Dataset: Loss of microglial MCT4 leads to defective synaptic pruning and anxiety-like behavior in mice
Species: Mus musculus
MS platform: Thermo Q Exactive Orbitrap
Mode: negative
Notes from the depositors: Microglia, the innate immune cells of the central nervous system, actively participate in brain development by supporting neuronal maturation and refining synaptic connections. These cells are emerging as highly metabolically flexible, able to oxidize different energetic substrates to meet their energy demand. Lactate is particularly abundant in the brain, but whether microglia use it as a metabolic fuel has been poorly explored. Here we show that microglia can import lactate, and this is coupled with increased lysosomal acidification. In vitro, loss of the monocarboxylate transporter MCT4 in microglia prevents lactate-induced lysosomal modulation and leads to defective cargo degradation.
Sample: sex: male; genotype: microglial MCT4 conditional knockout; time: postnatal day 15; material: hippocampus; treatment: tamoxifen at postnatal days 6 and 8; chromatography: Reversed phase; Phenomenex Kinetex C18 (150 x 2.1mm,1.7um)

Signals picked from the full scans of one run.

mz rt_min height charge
554.346 2.87 2.4e4 -
530.301 2.87 1.1e4 -
125.899 2.87 8.2e3 -
844.606 2.87 7.7e3 -
219.175 2.87 4.3e3 -
375.261 2.87 4.0e3 -
127.896 2.87 3.9e3 -
329.160 2.87 3.8e3 -
744.554 2.87 3.7e3 -
779.569 2.87 3.6e3 -
421.148 2.87 3.4e3 -
556.304 2.88 1.2e4 -
289.129 2.88 5.5e3 -
271.119 2.88 5.1e3 -
298.156 2.88 4.7e3 -
199.097 2.88 4.3e3 -
102.955 2.88 3.8e3 -
595.372 2.88 3.6e3 -
123.030 2.89 2.6e4 -
131.011 2.89 9.6e3 -
161.009 2.89 9.3e3 -
160.014 2.89 7.0e3 -
190.036 2.89 6.3e3 -
132.006 2.89 5.9e3 -
148.033 2.89 5.8e3 -
191.057 2.89 5.3e3 -
700.528 2.89 4.7e3 -
199.036 2.89 4.7e3 -
162.030 2.90 7.1e3 -
240.100 2.90 4.7e3 -
775.544 2.90 4.6e3 -
78.917 2.90 4.0e3 -
259.119 2.90 3.9e3 -
755.527 2.90 3.7e3 -
110.043 2.90 4.8e3 -
148.070 2.90 3.8e3 -
108.019 2.91 8.9e4 -
99.018 2.91 8.5e4 -
93.008 2.91 8.3e4 -
100.998 2.91 4.9e4 -
69.008 2.91 3.5e4 -
97.003 2.91 3.2e4 -
66.008 2.91 2.7e4 -
390.285 2.91 9.8e3 -
109.998 2.91 6.1e3 -
100.002 2.91 4.8e3 -
117.019 2.93 4.8e4 -
80.000 2.93 2.6e4 -
524.278 2.93 1.7e4 1
528.272 2.93 1.5e4 -
79.016 2.93 9.9e3 -
149.009 2.93 8.8e3 -
106.016 2.93 8.2e3 -
104.011 2.93 7.8e3 -
148.025 2.93 7.6e3 -
222.120 2.93 5.1e3 -
112.987 2.94 7.3e3 -
242.985 2.94 7.2e3 -
191.093 2.94 5.8e3 -
357.280 2.94 4.9e4 -
729.625 2.94 3.8e4 1
121.028 2.94 3.8e4 -
315.254 2.94 2.4e4 -
291.209 2.94 2.3e4 -
392.319 2.94 1.4e4 -
337.236 2.94 1.3e4 -
194.905 2.94 1.2e4 -
116.923 2.94 1.2e4 -
125.899 2.94 1.0e4 -
116.931 2.94 9.0e3 -
229.108 2.94 7.6e3 -
537.382 2.94 7.4e3 -
590.339 2.94 7.1e3 -
134.864 2.94 6.8e3 -
539.325 2.94 6.2e3 -
330.291 2.94 6.0e3 -
169.086 2.94 4.9e3 -
228.088 2.94 4.5e3 -
301.238 2.95 7.8e4 -
511.472 2.95 7.1e4 -
561.437 2.95 1.4e4 -
495.317 2.95 1.3e4 -
613.559 2.95 9.3e3 -
213.076 2.95 7.1e3 -
297.243 2.95 6.7e3 -
115.002 2.95 6.4e3 -
306.199 2.95 5.4e3 -
883.531 2.95 5.2e3 -
82.947 2.95 4.3e3 -
127.896 2.95 3.8e3 -
165.018 2.96 6.4e3 -
221.081 2.96 5.6e3 -
289.129 2.96 4.9e3 -
127.075 2.96 4.1e3 -
151.039 2.96 4.1e3 -
122.974 2.96 4.0e3 -
124.014 2.97 8.0e4 -
118.003 2.97 6.3e4 -
100.998 2.97 5.9e4 -
97.003 2.97 4.2e4 -
